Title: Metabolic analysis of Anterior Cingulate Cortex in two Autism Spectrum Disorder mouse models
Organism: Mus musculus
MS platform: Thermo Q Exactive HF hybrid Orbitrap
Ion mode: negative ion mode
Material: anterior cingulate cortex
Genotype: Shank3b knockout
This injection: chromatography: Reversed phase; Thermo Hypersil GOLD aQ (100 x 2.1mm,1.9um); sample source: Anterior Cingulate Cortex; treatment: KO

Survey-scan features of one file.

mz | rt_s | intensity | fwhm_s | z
235.042 | 511 | 1.4e5 | 14 | -
115.943 | 512 | 2.2e5 | 3 | -
115.898 | 512 | 2.0e5 | 3 | -
235.906 | 512 | 1.6e5 | 3 | -
115.924 | 512 | 2.3e5 | 3 | -
116.951 | 512 | 1.6e5 | 3 | -
171.103 | 513 | 5.3e5 | 545 | -
115.916 | 513 | 1.3e5 | 4 | -
235.908 | 516 | 1.8e5 | 5 | -
115.945 | 516 | 2.1e5 | 6 | -
116.906 | 517 | 1.7e5 | 7 | -
234.910 | 517 | 1.1e5 | 7 | -
746.332 | 517 | 1.1e5 | 4 | 1
173.119 | 517 | 2.4e5 | 5 | 1
235.911 | 517 | 1.6e5 | 4 | -
1245.355 | 518 | 1.6e5 | 4 | 2
235.039 | 518 | 1.3e5 | 3 | -
236.037 | 518 | 1.7e5 | 3 | -
1245.607 | 519 | 2.0e5 | 4 | 2
793.015 | 520 | 1.2e5 | 4 | -
215.129 | 520 | 3.8e5 | 5 | -
236.039 | 520 | 1.9e5 | 3 | -
115.943 | 520 | 2.3e5 | 4 | -
116.951 | 520 | 1.7e5 | 4 | -
235.908 | 521 | 1.8e5 | 4 | -
235.039 | 523 | 1.4e5 | 3 | -
225.008 | 523 | 1.7e5 | 4 | -
115.916 | 523 | 1.2e5 | 15 | -
115.945 | 524 | 1.8e5 | 4 | -
236.043 | 524 | 1.5e5 | 4 | -
116.953 | 524 | 1.4e5 | 4 | -
116.906 | 524 | 1.7e5 | 5 | -
115.898 | 525 | 2.3e5 | 2 | -
792.019 | 525 | 1.9e5 | 4 | 3
955.474 | 525 | 1.3e5 | 5 | -
235.042 | 525 | 1.4e5 | 5 | -
792.686 | 526 | 1.6e5 | 5 | -
954.472 | 526 | 1.6e5 | 5 | 3
955.139 | 526 | 1.9e5 | 5 | -
115.899 | 527 | 2.4e5 | 3 | -
116.906 | 527 | 1.7e5 | 3 | -
235.905 | 527 | 1.1e5 | 3 | -
997.170 | 528 | 1.8e5 | 4 | 3
115.944 | 529 | 2.3e5 | 2 | -
115.926 | 529 | 1.4e5 | 11 | -
115.924 | 530 | 2.6e5 | 1 | -
235.909 | 531 | 1.8e5 | 17 | -
234.913 | 531 | 1.1e5 | 8 | -
115.900 | 533 | 2.6e5 | 3 | -
115.916 | 533 | 1.2e5 | 13 | -
236.040 | 534 | 1.8e5 | 5 | -
198.865 | 534 | 4.5e5 | 257 | -
160.939 | 534 | 2.5e5 | 5 | -
231.870 | 534 | 2.1e5 | 253 | -
1240.872 | 534 | 9.3e5 | 5 | -
1253.849 | 534 | 6.2e5 | 6 | -
115.925 | 534 | 2.0e5 | 12 | -
252.929 | 534 | 1.7e5 | 9 | -
264.910 | 534 | 1.3e5 | 12 | -
160.972 | 534 | 1.3e5 | 6 | -
708.495 | 534 | 1.1e5 | 5 | -
1254.099 | 535 | 6.7e5 | 5 | -
115.900 | 535 | 2.8e5 | 2 | -
992.296 | 535 | 2.4e5 | 5 | -
116.907 | 535 | 2.2e5 | 4 | -
137.793 | 535 | 1.8e5 | 5 | -
826.745 | 535 | 1.3e5 | 3 | -
157.945 | 535 | 1.2e5 | 17 | -
235.040 | 535 | 1.7e5 | 6 | -
235.906 | 535 | 1.5e5 | 5 | -
991.093 | 535 | 3.7e5 | 4 | -
1245.365 | 535 | 2.6e5 | 4 | 2
116.951 | 535 | 2.3e5 | 6 | -
991.494 | 536 | 1.0e6 | 5 | 1
991.695 | 536 | 8.9e5 | 5 | -
991.895 | 536 | 6.9e5 | 4 | -
1253.599 | 536 | 5.2e5 | 5 | 1
1254.350 | 536 | 5.1e5 | 5 | -
826.077 | 536 | 4.2e5 | 4 | 2
1253.349 | 536 | 3.3e5 | 5 | -
825.911 | 536 | 3.2e5 | 4 | 3
707.779 | 536 | 3.0e5 | 4 | -
137.737 | 536 | 2.7e5 | 5 | -
137.765 | 536 | 2.5e5 | 5 | -
1245.114 | 536 | 2.4e5 | 5 | 2
1254.850 | 536 | 2.2e5 | 4 | -
137.709 | 536 | 2.0e5 | 5 | -
707.636 | 536 | 1.9e5 | 3 | -
1241.373 | 536 | 1.7e5 | 4 | -
115.916 | 536 | 1.5e5 | 2 | -
126.930 | 536 | 1.3e5 | 32 | -
137.821 | 536 | 1.1e5 | 5 | -
992.095 | 536 | 4.3e5 | 4 | -
708.209 | 536 | 3.5e5 | 4 | -
707.923 | 536 | 3.3e5 | 4 | -
826.412 | 536 | 2.8e5 | 5 | -
325.024 | 536 | 2.5e5 | 4 | -
991.294 | 536 | 7.0e5 | 6 | -
708.066 | 536 | 3.5e5 | 5 | -
825.743 | 536 | 1.5e5 | 2 | -
235.963 | 536 | 1.2e5 | 5 | -
326.021 | 536 | 3.8e5 | 4 | -
288.219 | 536 | 1.9e5 | 5 | -
708.352 | 536 | 1.8e5 | 4 | -
1255.101 | 536 | 1.3e5 | 4 | -
160.899 | 536 | 1.2e5 | 13 | -
231.065 | 536 | 1.2e5 | 4 | -
116.906 | 537 | 2.3e5 | 11 | -
115.916 | 537 | 1.4e5 | 5 | -
115.898 | 537 | 3.0e5 | 11 | -
273.129 | 538 | 4.8e5 | 4 | -
185.119 | 538 | 1.6e5 | 7 | -
474.258 | 539 | 1.3e5 | 5 | 1
112.052 | 540 | 6.1e5 | 432 | -
116.907 | 540 | 1.8e5 | 5 | -
1090.891 | 540 | 1.4e5 | 4 | 3
1186.102 | 541 | 2.4e5 | 4 | -
115.923 | 541 | 3.3e5 | 11 | -
115.900 | 541 | 1.8e5 | 4 | -
235.912 | 541 | 1.1e5 | 4 | -
1185.351 | 542 | 2.8e5 | 4 | 2
1185.601 | 542 | 2.8e5 | 4 | 1
1185.100 | 542 | 1.2e5 | 3 | -
236.037 | 543 | 1.5e5 | 5 | -
115.943 | 543 | 2.5e5 | 8 | -
236.042 | 543 | 1.7e5 | 10 | -
235.905 | 543 | 1.1e5 | 2 | -
1153.253 | 544 | 1.6e5 | 6 | 3
235.909 | 545 | 1.7e5 | 16 | -
115.916 | 545 | 1.3e5 | 6 | -
511.351 | 545 | 1.4e5 | 5 | -
235.988 | 546 | 1.2e5 | 5 | -
138.020 | 546 | 7.7e5 | 6 | 1
116.907 | 546 | 1.6e5 | 3 | -
115.916 | 546 | 1.5e5 | 4 | -
583.282 | 546 | 1.2e5 | 4 | 1
1152.918 | 546 | 1.1e5 | 5 | -
115.944 | 547 | 2.5e5 | 5 | 1
1334.861 | 547 | 1.7e5 | 5 | -
235.988 | 547 | 1.1e5 | 6 | -
1335.112 | 548 | 2.0e5 | 6 | -
1335.364 | 548 | 1.7e5 | 3 | -
214.146 | 548 | 6.8e5 | 4 | 1
235.042 | 548 | 1.4e5 | 2 | -
115.916 | 548 | 1.2e5 | 8 | -
115.898 | 549 | 2.5e5 | 2 | -
462.193 | 549 | 1.6e5 | 7 | 1
1334.610 | 549 | 1.2e5 | 4 | -
283.119 | 550 | 1.5e5 | 4 | -
235.040 | 550 | 1.4e5 | 4 | -
116.952 | 550 | 1.8e5 | 8 | -
887.735 | 550 | 1.3e5 | 4 | 3
888.736 | 550 | 1.1e5 | 5 | -
888.401 | 550 | 1.7e5 | 4 | -
115.898 | 552 | 2.5e5 | 1 | -
116.905 | 552 | 1.7e5 | 1 | -
235.988 | 553 | 1.1e5 | 6 | -
115.944 | 554 | 2.6e5 | 6 | -
116.952 | 554 | 1.8e5 | 3 | -
236.041 | 554 | 1.6e5 | 3 | -
115.899 | 555 | 2.4e5 | 2 | -
116.907 | 555 | 1.6e5 | 2 | -
115.917 | 555 | 1.3e5 | 8 | -
235.043 | 555 | 1.5e5 | 1 | -
235.988 | 556 | 1.1e5 | 4 | -
236.037 | 556 | 1.5e5 | 2 | -
160.939 | 556 | 2.2e5 | 8 | -
115.898 | 557 | 2.6e5 | 8 | -
116.906 | 557 | 1.8e5 | 8 | -
843.040 | 557 | 1.3e5 | 5 | 1
843.708 | 557 | 1.1e5 | 4 | -
843.374 | 558 | 1.5e5 | 4 | -
235.906 | 558 | 1.1e5 | 3 | -
987.495 | 559 | 2.8e5 | 5 | 1
986.826 | 559 | 2.2e5 | 5 | 1
236.040 | 560 | 1.7e5 | 3 | -
987.160 | 560 | 3.2e5 | 5 | 1
115.943 | 560 | 2.6e5 | 4 | -
116.951 | 560 | 1.8e5 | 4 | -
283.119 | 560 | 1.4e5 | 4 | -
1182.850 | 560 | 2.6e5 | 4 | 1
1182.599 | 561 | 1.8e5 | 4 | 2
1183.351 | 561 | 1.8e5 | 5 | -
115.916 | 561 | 1.4e5 | 11 | -
949.145 | 561 | 1.3e5 | 5 | 3
316.780 | 561 | 1.4e5 | 34 | -
144.046 | 562 | 3.9e5 | 5 | 1
115.944 | 562 | 2.7e5 | 8 | -
236.042 | 562 | 1.5e5 | 5 | -
236.038 | 563 | 1.6e5 | 4 | -
115.943 | 564 | 2.2e5 | 2 | -
235.905 | 564 | 1.3e5 | 2 | -
115.898 | 564 | 2.6e5 | 2 | -
115.923 | 564 | 2.7e5 | 5 | -
116.931 | 564 | 2.0e5 | 5 | -
159.103 | 565 | 1.4e5 | 5 | -
202.858 | 566 | 2.5e5 | 253 | -
115.917 | 566 | 1.3e5 | 11 | -
1232.879 | 566 | 1.0e6 | 4 | 1
201.860 | 566 | 9.1e5 | 259 | -
